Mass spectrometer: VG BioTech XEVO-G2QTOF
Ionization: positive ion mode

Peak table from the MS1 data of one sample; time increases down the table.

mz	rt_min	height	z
402.576	2.76	3.4e2	-
803.154	2.76	2.5e2	-
736.673	2.76	1.8e2	-
447.104	2.76	1.6e2	-
718.114	2.76	1.5e2	-
810.122	2.76	1.5e2	-
287.110	2.76	3.0e2	-
251.133	2.76	1.7e2	-
693.191	2.76	1.6e2	-
725.201	2.77	1.7e2	-
99.078	2.77	1.6e2	-
166.089	2.77	1.6e2	-
808.133	2.78	3.3e2	-
914.292	2.78	3.2e2	-
660.169	2.78	1.9e2	-
273.058	2.79	3.4e2	-
171.150	2.82	1.6e2	-
199.989	2.82	1.3e2	-
139.038	2.83	2.4e2	-
763.124	2.83	1.7e2	-
190.080	2.83	1.6e2	-
344.108	2.84	3.4e2	-
747.163	2.84	3.3e2	-
469.118	2.84	1.8e2	-
727.238	2.84	1.8e2	-
313.071	2.84	1.3e2	-
175.057	2.84	1.3e2	-
751.165	2.84	1.2e2	-
327.125	2.84	1.2e2	-
747.136	2.85	3.7e2	1
720.688	2.85	2.2e2	-
1419.385	2.85	2.1e2	-
1090.247	2.85	1.7e2	1
1414.351	2.85	1.3e2	-
387.095	2.85	1.2e2	-
1418.422	2.86	2.7e2	-
382.058	2.86	2.7e2	2
174.090	2.86	2.6e2	-
734.644	2.86	1.7e2	-
465.115	2.86	1.3e2	-
1089.238	2.86	1.2e2	-
1415.351	2.87	2.2e2	-
531.123	2.87	2.1e2	-
726.249	2.87	1.5e2	-
693.159	2.87	1.4e2	-
1415.407	2.87	1.3e2	-
724.172	2.87	1.2e2	-
513.105	2.88	2.3e2	-
531.111	2.88	2.3e2	-
205.091	2.88	2.1e2	-
130.064	2.88	1.4e2	-
594.256	2.89	3.4e2	-
737.151	2.89	2.4e2	2
724.197	2.89	2.4e2	-
131.048	2.89	1.5e2	-
148.060	2.89	1.4e2	-
722.180	2.89	1.3e2	-
339.043	2.89	1.3e2	-
745.153	2.89	1.3e2	-
723.169	2.90	2.7e2	-
186.951	2.90	2.3e2	-
182.983	2.91	2.2e2	-
147.929	2.91	1.5e2	-
467.106	2.96	2.1e2	-
129.055	2.96	1.8e2	-
113.961	2.96	1.2e2	-
281.112	2.96	1.2e2	-
396.132	2.97	3.4e2	-
692.205	2.97	2.7e2	-
205.124	2.97	2.6e2	-
139.040	2.97	1.8e2	-
111.044	2.97	1.5e2	-
309.095	2.97	1.2e2	-
370.089	2.98	3.6e2	-
356.104	2.98	2.8e2	-
371.094	2.98	2.1e2	-
151.037	2.98	1.8e2	-
281.100	2.98	1.5e2	-
157.052	2.98	1.4e2	-
354.093	2.98	4.1e2	-
613.173	2.98	3.7e2	-
179.030	2.98	3.0e2	-
135.047	2.98	2.5e2	-
449.041	2.98	2.3e2	-
129.019	2.98	1.9e2	-
341.139	2.98	1.6e2	-
721.157	2.98	1.5e2	-
150.074	2.98	1.4e2	-
337.088	2.99	3.8e2	-
202.951	2.99	2.1e2	-
130.006	2.99	2.0e2	-
127.071	2.99	1.3e2	-
341.150	2.99	2.3e2	-
102.012	2.99	1.2e2	-
594.254	3.00	3.3e2	-
594.270	3.00	1.6e2	-
370.093	3.00	1.2e2	-
693.172	3.00	1.2e2	-
111.022	3.01	2.2e2	-
169.975	3.01	2.0e2	-
